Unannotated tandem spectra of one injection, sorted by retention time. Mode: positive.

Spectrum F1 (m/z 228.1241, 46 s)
114.9718;182 | 131.0228;207 | 132.0969;207 | 135.9520;248 | 141.9370;223 | 145.9288;1000 | 161.0814;190 | 161.9658;289 |
163.9394;983 | 169.0891;190 | 181.9525;892 | 186.9561;339 | 193.1291;190 | 204.9685;479

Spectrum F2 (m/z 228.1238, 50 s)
108.0849;69 | 114.9739;94 | 127.1064;69 | 133.1075;82 | 145.9262;107 | 154.9661;72 | 163.9402;110 | 181.0538;82 |
181.9512;129 | 183.0254;88 | 186.9570;88 | 192.1853;69 | 215.1090;76 | 228.1207;1000

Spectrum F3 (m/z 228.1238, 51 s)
96.9726;55 | 101.0596;48 | 115.9727;55 | 120.9516;48 | 124.1206;55 | 130.0642;55 | 151.0339;55 | 163.9412;120 |
164.9397;50 | 167.0709;77 | 169.0491;53 | 193.1650;48 | 226.1120;144 | 228.1207;1000

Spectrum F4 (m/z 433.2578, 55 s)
120.0590;44 | 170.0548;42 | 205.0972;55 | 227.0840;37 | 228.1213;1000 | 229.1221;143 | 230.1305;106 | 283.9817;42 |
315.2564;51 | 317.9095;46 | 317.9981;42 | 340.0804;44 | 370.2044;42

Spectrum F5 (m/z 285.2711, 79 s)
76.8937;590 | 113.0623;1000 | 135.1234;590 | 139.1089;564 | 159.1368;538 | 202.1865;641 | 233.1211;615 | 233.2061;564 |
245.0726;590 | 257.0647;564 | 260.1788;641 | 283.1264;666 | 283.1555;641 | 283.2613;872

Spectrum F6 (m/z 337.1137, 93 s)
181.0821;1000 | 183.0954;270 | 210.0855;337 | 235.0618;281 | 249.0727;225 | 259.1217;213 | 312.0943;270 | 321.0044;258 |
321.1056;236 | 331.2257;236 | 335.1778;359

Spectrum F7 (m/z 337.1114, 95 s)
121.0456;319 | 153.0859;319 | 155.0750;333 | 173.0886;278 | 181.0822;1000 | 200.1066;264 | 261.1482;264 | 272.8786;292 |
295.0770;305 | 307.6636;292 | 319.1832;361 | 335.1813;236

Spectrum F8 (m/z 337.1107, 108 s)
132.0762;79 | 139.1510;83 | 180.0770;53 | 209.0550;71 | 227.0415;71 | 229.1042;75 | 246.9248;75 | 286.9711;86 |
317.1086;90 | 335.1849;75 | 337.1058;1000

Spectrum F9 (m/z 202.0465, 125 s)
103.8587;49 | 121.0521;65 | 127.0772;49 | 131.0607;177 | 139.0689;56 | 140.1071;49 | 143.0625;72 | 147.0847;47 |
160.0937;51 | 165.0888;65 | 168.0255;56 | 175.0312;230 | 176.9998;51 | 202.0431;1000

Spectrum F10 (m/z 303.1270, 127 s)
122.0375;157 | 125.0437;45 | 137.0599;1000 | 138.0616;94 | 149.0548;59 | 152.0609;89 | 169.0675;70 | 182.0744;49 |
213.0997;43 | 225.0985;53 | 242.1000;47 | 247.0623;47 | 273.1122;49 | 289.0562;51

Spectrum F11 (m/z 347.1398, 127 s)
95.0124;60 | 110.0348;191 | 111.0446;67 | 125.0621;196 | 137.0576;62 | 139.0395;176 | 140.0413;97 | 153.0551;67 |
154.0592;134 | 170.0561;114 | 176.0726;65 | 185.0808;1000 | 186.0878;104 | 327.0488;62

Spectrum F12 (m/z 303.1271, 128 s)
94.0416;49 | 113.0622;34 | 122.0362;102 | 137.0599;1000 | 138.0627;130 | 151.0387;36 | 153.0648;55 | 157.1291;46 |
165.0672;35 | 193.0627;44 | 241.0895;54 | 253.0842;65 | 267.1508;34 | 273.1100;84

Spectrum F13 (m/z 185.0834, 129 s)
109.0647;102 | 110.0373;156 | 123.0792;81 | 125.0599;120 | 126.0640;90 | 138.0299;102 | 139.0393;100 | 141.9612;90 |
151.0730;100 | 153.0552;495 | 154.0602;278 | 155.0660;127 | 170.0553;110 | 185.0811;1000

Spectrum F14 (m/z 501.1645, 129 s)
123.0729;53 | 137.0610;113 | 185.0833;67 | 186.0881;56 | 203.1129;49 | 218.1052;60 | 298.1482;58 | 338.9774;62 |
340.1167;58 | 369.1108;62 | 467.8622;51 | 481.2141;56 | 483.4235;58 | 501.1597;1000

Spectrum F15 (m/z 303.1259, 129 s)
94.0413;102 | 122.0382;138 | 130.0483;64 | 137.0596;1000 | 138.0620;105 | 145.0639;72 | 153.0704;64 | 154.0689;69 |
171.1011;66 | 253.1524;69 | 270.1398;69 | 272.9770;66 | 273.1102;119 | 279.1076;97

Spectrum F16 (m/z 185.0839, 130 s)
97.9695;101 | 110.0337;164 | 123.0465;121 | 125.0610;454 | 141.0934;89 | 141.9597;112 | 143.9970;141 | 153.0541;1000 |
153.0883;109 | 154.0620;313 | 155.0699;101 | 163.9428;103 | 170.0544;149 | 185.0812;997

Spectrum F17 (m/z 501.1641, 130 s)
153.0538;73 | 176.1200;70 | 185.0725;60 | 188.0868;60 | 192.0750;63 | 195.0679;63 | 233.0754;63 | 259.0703;79 |
365.1262;76 | 367.0205;66 | 440.1230;73 | 465.9504;85 | 499.1060;63 | 501.1581;1000

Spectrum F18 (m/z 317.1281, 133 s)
149.0596;378 | 167.0685;417 | 171.0984;344 | 179.0370;182 | 182.0574;293 | 185.0721;216 | 194.0580;652 | 197.0786;375 |
209.0809;1000 | 219.0999;178 | 227.0905;448 | 251.0904;347 | 263.0896;479 | 281.1000;313

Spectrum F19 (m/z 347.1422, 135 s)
110.0375;118 | 125.0592;224 | 127.0459;60 | 139.0383;130 | 153.0527;295 | 154.0627;92 | 170.0576;70 | 178.0774;51 |
185.0813;1000 | 186.0843;128 | 187.0837;64 | 211.0785;137 | 275.1062;75 | 311.1223;113

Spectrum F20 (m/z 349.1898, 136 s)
128.0631;301 | 131.0593;384 | 139.0393;356 | 178.0755;288 | 185.0800;1000 | 211.0745;548 | 217.0702;343 | 219.0607;288 |
221.0988;301 | 251.1056;288 | 265.0439;384 | 269.1085;384 | 296.9277;315 | 327.1570;301

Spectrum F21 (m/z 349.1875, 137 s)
139.0456;48 | 185.0824;108 | 189.0726;46 | 193.0806;52 | 196.1357;48 | 210.0998;52 | 211.0721;67 | 243.0786;48 |
247.1186;46 | 262.9473;46 | 284.8566;50 | 288.0297;46 | 347.1857;50 | 349.1828;1000

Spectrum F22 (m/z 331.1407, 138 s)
119.0438;31 | 126.9854;27 | 136.0759;92 | 137.0779;47 | 149.0603;102 | 166.0819;30 | 167.0888;29 | 169.0554;29 |
180.0494;31 | 270.1040;31 | 291.0778;37 | 295.1794;32 | 314.1981;42 | 331.1368;1000

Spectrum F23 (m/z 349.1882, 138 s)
95.0847;63 | 181.0592;83 | 185.0834;116 | 193.1401;73 | 201.1232;92 | 207.1078;79 | 237.0228;66 | 268.0819;66 |
272.0746;69 | 279.0812;73 | 283.0810;86 | 289.1036;73 | 346.2071;56 | 349.1843;1000

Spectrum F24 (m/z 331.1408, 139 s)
136.0752;52 | 137.0810;46 | 149.0606;129 | 149.0968;24 | 150.0622;50 | 187.0768;25 | 192.0641;36 | 223.1134;35 |
249.0539;27 | 269.0757;25 | 288.0634;25 | 295.2342;25 | 329.1512;40 | 331.1367;1000

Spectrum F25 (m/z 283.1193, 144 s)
99.0471;195 | 105.0393;220 | 131.1071;424 | 145.1250;254 | 151.0769;203 | 152.0766;195 | 189.0070;212 | 209.1199;229 |
223.2501;229 | 247.2250;229 | 265.1368;509 | 265.2561;280 | 281.0076;220 | 281.1353;1000

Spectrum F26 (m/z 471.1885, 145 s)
130.0529;85 | 136.0772;81 | 209.0744;74 | 210.0307;74 | 224.1422;92 | 234.0875;125 | 243.0832;192 | 257.1285;81 |
277.1086;74 | 297.0852;85 | 372.2345;92 | 396.0598;74 | 469.1730;122 | 471.1835;1000

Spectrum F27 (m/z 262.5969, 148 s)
124.0808;259 | 128.0609;247 | 137.0997;341 | 147.0821;259 | 157.0646;329 | 158.9953;318 | 179.0399;259 | 196.0982;318 |
222.1554;259 | 237.0413;271 | 237.0722;271 | 251.0853;1000 | 251.2054;282 | 260.0929;435

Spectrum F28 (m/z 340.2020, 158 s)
105.0327;261 | 155.0694;129 | 163.0734;212 | 173.0788;155 | 181.0467;125 | 199.0927;129 | 217.1077;1000 | 218.1141;155 |
221.0809;99 | 229.1501;133 | 261.1341;201 | 321.1442;402 | 322.1534;163 | 323.1872;99

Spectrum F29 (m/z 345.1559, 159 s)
143.1095;25 | 163.0757;151 | 165.0666;35 | 181.0519;48 | 185.1663;25 | 210.0624;25 | 211.0748;62 | 227.1765;26 |
263.1029;43 | 279.0813;27 | 309.1115;57 | 310.1107;29 | 316.6664;25 | 345.1516;1000

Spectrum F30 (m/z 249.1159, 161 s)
116.0633;103 | 141.0792;84 | 157.0662;113 | 159.0844;92 | 167.0683;98 | 173.0650;116 | 197.0891;87 | 199.0721;95 |
205.0871;90 | 215.1302;100 | 217.0877;90 | 219.1019;100 | 231.1030;95 | 249.1130;1000

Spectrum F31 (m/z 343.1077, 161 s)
105.0343;179 | 115.0411;95 | 127.0751;92 | 145.0496;88 | 163.0755;366 | 173.0807;128 | 181.0493;593 | 185.1687;92 |
189.0753;84 | 199.0546;135 | 236.0807;1000 | 238.0708;103 | 271.0720;92 | 341.2398;92

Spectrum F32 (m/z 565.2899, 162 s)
165.0879;535 | 181.0491;535 | 236.0781;512 | 258.0987;605 | 324.1540;605 | 349.0794;558 | 353.1495;512 | 353.2430;535 |
450.8531;651 | 460.1114;558 | 467.2050;535 | 483.6732;581 | 563.1394;1000 | 563.5754;651

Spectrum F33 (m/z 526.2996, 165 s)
105.0699;282 | 119.0503;282 | 123.0421;259 | 128.0698;271 | 137.0530;259 | 143.1142;294 | 167.0683;259 | 238.1076;282 |
267.1551;612 | 281.1378;1000 | 370.1162;294 | 396.2021;271 | 447.1078;318 | 512.2141;271

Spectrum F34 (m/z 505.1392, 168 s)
181.0492;581 | 182.0531;488 | 186.0043;267 | 195.1847;232 | 237.0148;267 | 266.1422;232 | 270.0583;244 | 273.0298;291 |
277.1223;267 | 351.1237;256 | 399.0656;256 | 418.1122;279 | 502.1260;1000 | 503.2218;279

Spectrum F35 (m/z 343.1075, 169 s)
97.0286;44 | 105.0319;46 | 109.0283;84 | 127.0391;65 | 145.0474;69 | 155.0721;82 | 163.0744;151 | 181.0494;1000 |
182.0536;97 | 199.0596;128 | 325.0930;172 | 326.0992;76 | 341.1792;44 | 343.1033;74

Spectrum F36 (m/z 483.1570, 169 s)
140.0460;109 | 151.0360;106 | 153.0537;137 | 181.0489;1000 | 182.0514;158 | 199.0626;143 | 231.0672;222 | 239.0873;119 |
263.0826;85 | 263.1051;73 | 265.1407;179 | 325.0895;192 | 343.1052;155 | 479.2449;79

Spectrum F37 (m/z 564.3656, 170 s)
110.0699;91 | 133.0854;307 | 177.1115;248 | 222.1492;94 | 271.0504;91 | 307.1464;154 | 309.1882;91 | 474.0995;98 |
501.2937;102 | 542.0081;98 | 547.3323;681 | 548.3431;110 | 549.3420;102 | 564.3612;1000

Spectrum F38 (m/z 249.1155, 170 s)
99.1104;40 | 115.0535;54 | 127.0593;37 | 129.0707;40 | 141.0679;53 | 144.0598;40 | 159.0825;80 | 187.0718;71 |
189.0898;71 | 203.0686;42 | 231.0983;89 | 233.0857;47 | 233.1169;43 | 249.1118;1000

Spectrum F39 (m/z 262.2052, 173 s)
109.1012;62 | 125.0915;70 | 127.1120;132 | 151.1122;76 | 154.0734;99 | 182.1056;1000 | 191.0323;56 | 191.1433;56 |
209.1546;99 | 217.0487;76 | 222.0131;64 | 227.1650;228 | 228.1686;62 | 232.0400;57

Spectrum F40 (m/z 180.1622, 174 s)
101.0950;153 | 107.0697;740 | 108.0731;98 | 111.0105;92 | 119.0539;146 | 126.0428;250 | 127.0100;88 | 128.0592;132 |
145.1221;75 | 154.0747;397 | 163.0292;155 | 163.1327;1000 | 164.1364;132 | 175.0652;115

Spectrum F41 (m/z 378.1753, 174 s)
116.9640;175 | 129.0001;220 | 132.9585;165 | 163.0086;160 | 173.0205;260 | 189.0123;170 | 191.0356;270 | 217.0538;460 |
218.0520;180 | 235.0631;1000 | 237.0584;165 | 307.1852;180 | 334.1419;615 | 335.1460;215

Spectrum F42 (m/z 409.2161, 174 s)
111.0115;57 | 113.0296;109 | 131.0381;107 | 185.1166;111 | 197.0779;59 | 219.0886;136 | 235.0665;61 | 247.0853;1000 |
247.1873;61 | 248.0870;204 | 255.0826;59 | 265.0947;528 | 363.2058;116 | 407.1594;68

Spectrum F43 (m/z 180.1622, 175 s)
100.9896;68 | 101.0971;97 | 107.0701;781 | 108.0734;85 | 119.0556;213 | 126.0445;168 | 128.0604;87 | 141.0671;170 |
145.0170;87 | 154.0753;331 | 163.0321;81 | 163.1331;1000 | 164.1351;205 | 175.0632;122

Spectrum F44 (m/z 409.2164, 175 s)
111.0098;85 | 113.0285;129 | 131.0389;117 | 147.0317;126 | 167.0630;85 | 201.0800;158 | 247.0864;1000 | 249.1133;108 |
265.0961;541 | 290.0846;82 | 319.1808;88 | 327.1601;82 | 351.2052;82 | 363.2110;149

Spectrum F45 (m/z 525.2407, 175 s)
133.0656;372 | 137.0605;1000 | 175.0741;106 | 181.0513;278 | 203.0712;103 | 267.1528;175 | 283.1170;133 | 295.1361;290 |
327.1572;441 | 328.1614;121 | 343.1024;263 | 345.1701;112 | 365.1376;178 | 369.1668;109

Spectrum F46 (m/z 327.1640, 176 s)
107.0717;486 | 122.0356;109 | 131.0486;201 | 133.0644;208 | 137.0603;201 | 163.1328;1000 | 164.1348;139 | 175.0759;129 |
211.1687;119 | 285.2784;187 | 295.1310;150 | 303.2851;112 | 325.1941;116 | 327.1603;143

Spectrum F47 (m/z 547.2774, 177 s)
97.1018;76 | 195.1041;79 | 227.0587;103 | 247.1436;69 | 249.0507;66 | 254.1056;73 | 263.0759;172 | 263.1569;73 |
267.1536;127 | 285.1315;1000 | 286.1337;151 | 305.1183;76 | 413.6682;69 | 545.2587;76

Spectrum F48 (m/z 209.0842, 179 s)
91.0544;71 | 103.0551;94 | 121.0643;106 | 131.0493;109 | 145.0282;126 | 147.0457;91 | 149.0605;235 | 177.0544;807 |
178.0597;100 | 181.0862;83 | 191.0699;346 | 192.0700;72 | 196.0996;71 | 209.0803;1000

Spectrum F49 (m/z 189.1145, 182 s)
97.1025;161 | 98.1038;69 | 107.0849;136 | 121.0521;52 | 125.0960;1000 | 126.1013;61 | 135.0783;100 | 143.1060;111 |
153.0888;73 | 160.9905;48 | 169.0941;52 | 171.0999;343 | 172.1040;96 | 189.1107;498

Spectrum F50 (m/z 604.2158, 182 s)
153.0201;44 | 205.0834;43 | 209.0478;198 | 227.0587;365 | 228.0650;49 | 245.0710;398 | 246.0703;86 | 263.0792;214 |
264.0879;48 | 265.1072;59 | 401.1530;41 | 415.1639;1000 | 416.1669;222 | 434.1703;58

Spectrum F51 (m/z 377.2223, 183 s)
97.1012;54 | 107.0847;44 | 125.0940;186 | 126.0998;48 | 161.0587;46 | 171.1021;1000 | 172.1058;92 | 185.1151;44 |
189.1121;832 | 190.1127;79 | 287.1766;34 | 295.1419;33 | 319.1335;42 | 375.1925;53

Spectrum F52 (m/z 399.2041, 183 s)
127.0593;45 | 141.0879;45 | 167.0696;43 | 185.1175;82 | 211.0936;1000 | 212.0964;88 | 235.1319;62 | 239.0897;265 |
240.0954;45 | 273.1973;45 | 337.1622;58 | 382.1731;50 | 383.1665;163 | 397.1837;62

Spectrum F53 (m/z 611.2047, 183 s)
129.0545;65 | 153.0178;220 | 154.0212;68 | 177.0551;127 | 195.0277;57 | 303.0873;1000 | 304.0899;155 | 327.0809;68 |
345.0926;79 | 413.1215;101 | 431.1331;92 | 447.1279;64 | 449.1501;179 | 465.1399;138

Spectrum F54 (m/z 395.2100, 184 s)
110.0720;403 | 110.9770;774 | 122.0363;339 | 132.0694;355 | 133.0893;339 | 185.0374;355 | 185.1209;339 | 196.1162;339 |
232.2961;339 | 233.0755;532 | 370.1658;435 | 371.1763;371 | 393.1897;1000 | 393.2299;565

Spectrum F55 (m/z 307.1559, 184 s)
147.0365;50 | 181.1340;50 | 193.0047;52 | 206.1075;67 | 219.0870;47 | 247.1279;50 | 251.1060;72 | 265.0981;47 |
278.1593;55 | 289.1502;47 | 290.1355;55 | 291.2066;60 | 305.1414;154 | 307.1519;1000

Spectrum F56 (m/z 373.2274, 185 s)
109.1006;146 | 119.0851;111 | 123.0815;65 | 135.1162;171 | 136.1236;75 | 137.0947;163 | 151.1463;67 | 175.1490;178 |
193.1590;374 | 194.1611;69 | 209.1566;61 | 211.1703;1000 | 212.1717;151 | 371.2058;54

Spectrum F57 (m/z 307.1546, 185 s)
106.9778;77 | 121.9704;80 | 124.0431;77 | 131.0478;84 | 133.0996;77 | 154.0418;80 | 179.1089;77 | 183.0442;87 |
215.1411;87 | 247.0845;118 | 265.0825;105 | 267.0900;91 | 305.1346;199 | 307.1501;1000

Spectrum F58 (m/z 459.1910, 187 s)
132.9825;923 | 137.0615;808 | 211.0661;923 | 247.1122;923 | 267.0638;808 | 277.1314;846 | 285.1115;808 | 294.9743;808 |
322.2127;808 | 345.0364;808 | 393.6573;808 | 402.7702;923 | 434.1869;885 | 438.3187;1000

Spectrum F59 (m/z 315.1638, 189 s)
105.0353;98 | 105.0718;72 | 107.0488;1000 | 108.0519;136 | 121.0661;54 | 122.0671;35 | 133.0647;620 | 134.0697;98 |
135.0735;45 | 149.0594;148 | 177.0866;72 | 191.1061;83 | 281.1764;49 | 283.0929;42

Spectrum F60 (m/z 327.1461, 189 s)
109.1042;217 | 117.0651;209 | 135.0379;191 | 137.1368;191 | 139.1487;200 | 148.0025;200 | 191.1092;235 | 215.1120;200 |
216.0402;226 | 265.1538;200 | 278.0459;217 | 285.2784;1000 | 291.1634;200 | 325.1994;730

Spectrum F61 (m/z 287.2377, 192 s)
105.0739;76 | 111.0440;82 | 121.0324;79 | 135.1187;79 | 151.1170;79 | 184.1700;1000 | 185.1750;151 | 216.1337;85 |
251.2234;79 | 253.1841;76 | 264.1058;91 | 276.2023;85 | 285.1754;76 | 285.2795;136

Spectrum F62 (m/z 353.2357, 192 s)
113.0580;323 | 130.0755;339 | 131.1070;339 | 171.0975;645 | 193.1539;403 | 209.0809;387 | 245.0601;435 | 250.9997;387 |
279.1176;339 | 334.1665;435 | 335.2226;419 | 351.1197;387 | 351.1751;1000 | 351.2101;758

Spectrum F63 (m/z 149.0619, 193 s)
105.0128;26 | 105.0343;339 | 106.0373;86 | 110.0094;27 | 130.0061;36 | 131.0865;27 | 137.0972;37 | 146.0329;29 |
149.0601;1000

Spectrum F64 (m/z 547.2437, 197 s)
116.0670;31 | 122.0385;36 | 277.1118;26 | 283.0877;39 | 299.1492;27 | 334.0867;31 | 337.1049;79 | 345.1439;29 |
371.1727;31 | 411.1852;29 | 499.1241;28 | 545.1187;30 | 545.2162;39 | 547.2363;1000

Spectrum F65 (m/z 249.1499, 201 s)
117.9983;91 | 127.0055;94 | 133.0605;80 | 134.0715;83 | 135.0771;94 | 160.0545;80 | 163.1215;98 | 168.0745;91 |
171.1193;80 | 189.0868;127 | 189.1244;83 | 191.1009;80 | 191.1338;80 | 249.1466;1000

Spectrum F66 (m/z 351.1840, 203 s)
129.0911;416 | 147.1015;303 | 149.0589;258 | 208.0874;281 | 235.0936;618 | 247.1842;281 | 271.1178;427 | 277.1005;393 |
293.1376;540 | 334.1738;315 | 335.1959;270 | 349.1589;461 | 349.1969;540 | 351.1805;1000

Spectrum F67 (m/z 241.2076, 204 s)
105.0739;80 | 113.0602;91 | 123.1170;127 | 125.0926;91 | 137.0926;95 | 163.0657;80 | 180.0627;80 | 181.0404;84 |
183.1446;87 | 184.0759;80 | 201.1120;175 | 219.0841;87 | 221.1577;84 | 239.0876;1000

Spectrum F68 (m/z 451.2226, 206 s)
155.0694;142 | 173.0801;471 | 210.0709;90 | 217.1071;1000 | 249.1439;270 | 251.1226;135 | 261.1332;214 | 280.1017;90 |
285.0948;90 | 323.1654;111 | 433.2082;699 | 434.2074;125 | 437.8778;131 | 451.2292;239

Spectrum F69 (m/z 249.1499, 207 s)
123.0772;833 | 141.0713;833 | 154.0343;611 | 159.0685;667 | 177.0870;1000 | 180.0519;722 | 181.0911;667 | 184.0488;861 |
190.0003;667 | 202.0686;611 | 205.1267;611 | 210.1025;611 | 229.1071;639 | 247.1269;1000

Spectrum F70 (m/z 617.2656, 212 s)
105.0718;70 | 115.0432;68 | 161.0661;81 | 248.1791;70 | 283.1678;62 | 284.1702;81 | 386.0499;60 | 448.2559;73 |
465.1182;91 | 553.6974;60 | 614.2488;104 | 614.7487;138 | 615.2540;62 | 617.2572;1000

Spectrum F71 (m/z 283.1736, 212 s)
95.0595;111 | 107.0490;1000 | 108.0515;189 | 111.1173;84 | 133.0619;199 | 135.1199;81 | 137.0948;151 | 147.0806;131 |
155.1095;88 | 163.1113;155 | 189.1267;283 | 211.0701;125 | 245.2343;81 | 281.1488;104

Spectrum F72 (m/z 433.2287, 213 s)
105.0684;101 | 107.0505;362 | 131.0490;300 | 133.0466;94 | 147.0813;115 | 149.0594;91 | 173.0581;89 | 187.1097;141 |
307.1676;1000 | 308.1709;170 | 319.1727;98 | 349.1784;189 | 350.1786;158 | 361.1763;247

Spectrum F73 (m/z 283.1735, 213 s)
97.1057;69 | 107.0489;1000 | 107.0790;69 | 108.0524;106 | 135.1168;79 | 147.0806;88 | 149.1364;79 | 155.1070;82 |
189.1261;184 | 197.0666;76 | 211.0719;127 | 223.0921;172 | 243.0939;73 | 283.1716;88

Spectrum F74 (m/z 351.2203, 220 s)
132.9917;256 | 197.1085;233 | 200.0952;267 | 209.0779;233 | 223.0420;314 | 237.0502;279 | 239.0963;244 | 249.1102;244 |
251.1131;256 | 259.1055;256 | 275.1624;244 | 335.2139;233 | 337.1240;244 | 349.1994;1000

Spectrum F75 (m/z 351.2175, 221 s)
121.1002;53 | 130.0619;48 | 179.0290;48 | 183.1033;85 | 187.1473;48 | 195.0956;55 | 197.1085;51 | 244.1614;48 |
247.1497;55 | 260.0889;48 | 287.1630;53 | 302.1021;51 | 349.1946;188 | 351.2142;1000

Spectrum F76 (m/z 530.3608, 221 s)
103.0721;91 | 131.0705;106 | 147.1015;153 | 155.1021;102 | 162.0441;91 | 217.0979;84 | 217.1429;131 | 218.1668;91 |
305.1264;88 | 321.1217;91 | 321.1807;91 | 455.2706;91 | 480.4729;88 | 530.3531;1000

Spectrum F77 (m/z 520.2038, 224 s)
124.0785;83 | 147.1017;98 | 182.9743;86 | 204.7654;105 | 281.0975;86 | 311.0485;86 | 325.1281;86 | 393.7484;98 |
498.4980;101 | 501.1693;86 | 511.0044;86 | 517.2874;113 | 518.3370;139 | 520.1972;1000

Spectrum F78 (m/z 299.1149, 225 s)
103.0770;61 | 125.1283;59 | 176.0649;61 | 211.0595;61 | 223.0743;129 | 237.0969;155 | 247.1707;61 | 257.2483;138 |
258.0827;61 | 271.0766;70 | 279.1399;215 | 280.1407;61 | 297.1492;267 | 299.1121;1000

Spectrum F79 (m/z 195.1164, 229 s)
105.0339;1000 | 106.0375;152 | 123.0442;212 | 135.1226;58 | 177.0918;35 | 195.1131;209

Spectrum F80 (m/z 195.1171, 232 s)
105.0334;1000 | 106.0366;132 | 119.0849;35 | 123.0437;89 | 133.0995;32 | 135.0563;31 | 135.1142;60 | 137.0367;35 |
139.0533;57 | 151.0534;32 | 152.0863;40 | 161.0602;42 | 177.0911;93 | 195.1145;316

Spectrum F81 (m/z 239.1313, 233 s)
105.0331;472 | 106.0384;112 | 107.0937;53 | 123.0447;43 | 123.0795;44 | 151.0412;39 | 163.0753;1000 | 164.0793;133 |
178.1337;44 | 193.1566;39 | 223.1761;44 | 226.9397;41 | 237.1498;39 | 237.2247;46

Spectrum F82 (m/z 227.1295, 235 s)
105.0360;88 | 109.1021;104 | 123.0845;81 | 124.0874;88 | 127.1138;81 | 149.0581;111 | 151.0706;84 | 163.9385;125 |
188.0897;84 | 202.0914;84 | 204.9703;148 | 210.0999;91 | 225.1452;88 | 227.1272;1000

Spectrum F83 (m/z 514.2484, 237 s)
111.0440;88 | 155.0711;77 | 173.0830;88 | 201.0701;72 | 217.1046;242 | 219.0757;256 | 220.0792;91 | 281.1144;358 |
282.1165;132 | 323.1727;105 | 391.1452;99 | 453.1862;83 | 497.2144;1000 | 498.2199;264

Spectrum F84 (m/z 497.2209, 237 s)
107.0847;75 | 155.0706;94 | 173.0794;107 | 193.0987;94 | 217.1089;136 | 219.0767;104 | 260.1307;63 | 261.1094;1000 |
262.1135;261 | 281.1113;87 | 308.0926;63 | 391.1475;73 | 435.1655;73 | 497.2139;179

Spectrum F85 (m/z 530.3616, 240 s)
100.1145;69 | 103.0754;91 | 109.0639;63 | 117.0716;63 | 119.0915;66 | 132.0786;88 | 144.1316;77 | 147.1000;182 |
171.1064;102 | 261.1064;96 | 262.1130;69 | 291.0168;69 | 479.1277;69 | 530.3555;1000

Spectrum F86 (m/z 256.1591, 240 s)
95.0828;32 | 99.0748;34 | 105.0340;187 | 106.0382;32 | 149.0978;35 | 152.0521;35 | 163.0754;1000 | 164.0787;175 |
174.0367;40 | 179.0052;34 | 195.0958;44 | 204.1088;42 | 219.2118;37 | 220.2216;35

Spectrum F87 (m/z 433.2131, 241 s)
111.0444;40 | 155.0699;101 | 169.0890;21 | 217.1059;107 | 227.1282;81 | 231.1214;36 | 243.1235;21 | 245.1383;47 |
371.1763;27 | 389.1808;40 | 401.2135;48 | 413.2148;30 | 431.2077;26 | 433.2069;1000

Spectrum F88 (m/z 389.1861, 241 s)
113.0580;213 | 129.0549;64 | 149.0297;64 | 155.0704;173 | 163.0707;59 | 170.0520;61 | 173.0815;104 | 179.1088;61 |
217.1099;160 | 219.1340;64 | 225.9883;64 | 260.1242;59 | 371.1954;61 | 389.1820;1000

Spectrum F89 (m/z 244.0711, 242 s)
100.9636;355 | 107.0415;339 | 117.0500;355 | 155.0723;371 | 159.0490;387 | 179.0051;597 | 180.0426;1000 | 181.0484;355 |
189.0547;516 | 190.0387;387 | 197.1114;355 | 204.0036;387 | 205.0328;371 | 207.1449;387

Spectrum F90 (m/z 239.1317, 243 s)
105.0333;146 | 117.0919;120 | 163.0756;1000 | 164.0785;91 | 239.1283;59

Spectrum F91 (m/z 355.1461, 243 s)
93.0716;70 | 145.0137;70 | 207.0763;65 | 211.1408;68 | 232.0811;63 | 236.0805;1000 | 237.0853;84 | 244.1041;78 |
258.1002;65 | 269.1344;65 | 291.0791;112 | 345.7091;68 | 353.2303;70 | 355.1414;185

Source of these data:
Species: Homo sapiens
Instrument: maXis
Study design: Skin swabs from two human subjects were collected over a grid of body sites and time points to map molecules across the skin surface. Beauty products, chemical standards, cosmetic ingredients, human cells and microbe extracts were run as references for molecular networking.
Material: skin swab
Study: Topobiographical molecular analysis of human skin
